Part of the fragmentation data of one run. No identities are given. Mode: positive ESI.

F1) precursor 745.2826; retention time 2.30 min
mz_array: [279.1376, 234.0800, 280.1396, 346.1465, 279.0914, 277.3384, 339.3997, 286.2687, 278.0498, 336.9117, 339.9470, 58.9969, 89.8775]
intensity_array: [100, 12, 11, 8, 7, 7, 6, 6, 6, 5, 5, 5, 5]

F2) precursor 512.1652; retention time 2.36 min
mz_array: [279.0912, 204.0441, 280.0945, 156.0117, 124.0872, 232.9858, 301.0728, 281.0865, 233.9891]
intensity_array: [100, 22, 12, 7, 6, 5, 3, 2, 2]

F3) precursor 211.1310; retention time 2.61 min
mz_array: [211.1311, 107.0858, 151.1122, 153.0913, 137.0605, 151.0758, 88.0759, 109.0651, 70.0655, 119.0860, 135.1176, 82.9451, 177.0914, 111.0806, 123.0808, 123.1169, 195.1023, 193.8777, 93.0701, 86.0965, 146.8918, 91.8901, 175.1486, 91.8875, 106.9254, 110.8479]
intensity_array: [100, 17, 15, 13, 11, 11, 10, 9, 9, 8, 8, 8, 8, 8, 7, 7, 7, 6, 6, 6, 6, 5, 5, 5, 5, 5]

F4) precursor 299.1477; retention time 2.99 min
mz_array: [255.1130, 299.1460, 227.1187, 283.1086, 241.0978, 91.8886, 210.0920, 271.1452, 133.0864, 132.9556, 97.0429, 227.0818, 100.9038, 173.1313, 220.0833, 70.9031]
intensity_array: [100, 14, 12, 11, 8, 8, 7, 5, 5, 5, 4, 4, 4, 4, 4, 3]

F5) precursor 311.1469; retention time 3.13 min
mz_array: [311.1468, 120.0810, 123.0418, 234.1468, 272.9959, 137.0756, 152.0590]
intensity_array: [100, 24, 6, 4, 3, 3, 3]

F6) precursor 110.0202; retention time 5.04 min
mz_array: [87.0042, 77.9990, 88.0043, 96.0094, 97.0097, 72.9374, 90.9477, 86.0066]
intensity_array: [100, 27, 17, 7, 6, 3, 3, 2]

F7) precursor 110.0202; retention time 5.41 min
mz_array: [87.0042, 77.9990, 88.0043, 96.0094, 97.0096, 72.9374, 86.0065]
intensity_array: [100, 25, 18, 6, 6, 3, 3]

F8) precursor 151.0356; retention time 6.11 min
mz_array: [88.0043, 128.0196, 97.0097, 87.0041, 115.9643, 113.9639, 100.0140, 133.9750, 100.0244, 138.9805, 78.9991, 77.9990, 89.0021, 110.0089, 82.0139, 111.0204, 105.0035, 124.0872, 100.0108, 129.0204, 98.0074, 68.9825, 86.9929, 109.0194, 117.9597, 118.0352, 106.0148, 112.0183]
intensity_array: [100, 40, 26, 26, 22, 21, 17, 15, 14, 13, 11, 11, 10, 9, 9, 8, 7, 7, 6, 6, 5, 4, 4, 4, 4, 4, 3, 3]

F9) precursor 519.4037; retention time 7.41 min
mz_array: [239.1620, 303.2298, 240.1655, 519.4039, 304.2329, 237.1462]
intensity_array: [100, 12, 11, 4, 3, 2]

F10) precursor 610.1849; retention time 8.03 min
mz_array: [355.0703, 285.0100, 91.0574, 73.0471, 299.0619, 239.0948, 221.0844, 167.0555, 356.0706, 149.0451, 281.0517, 286.0102, 357.0688, 300.0634, 373.0807, 240.0960, 59.8989, 59.0515, 53.8956]
intensity_array: [100, 63, 61, 56, 40, 38, 29, 28, 24, 13, 13, 12, 11, 9, 7, 6, 5, 5, 4]

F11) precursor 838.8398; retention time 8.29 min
mz_array: [226.9517, 158.9642, 90.9767, 362.9267, 430.9142, 294.9396, 227.9554]
intensity_array: [100, 55, 43, 13, 8, 5, 3]

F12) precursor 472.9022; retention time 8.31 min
mz_array: [64.9778, 200.9529, 90.9768, 91.8884, 462.4809, 317.3924, 195.0667, 353.2801, 358.7324, 151.0621, 249.1982, 353.8163, 70.0088, 80.9081, 53.0473]
intensity_array: [100, 76, 23, 12, 8, 8, 8, 7, 7, 6, 6, 6, 6, 6, 5]

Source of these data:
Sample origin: Homo sapiens
Mass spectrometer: Q Exactive
Study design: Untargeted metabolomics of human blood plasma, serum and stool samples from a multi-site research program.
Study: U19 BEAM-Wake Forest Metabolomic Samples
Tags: Serum, Plasma, Fecal
Repository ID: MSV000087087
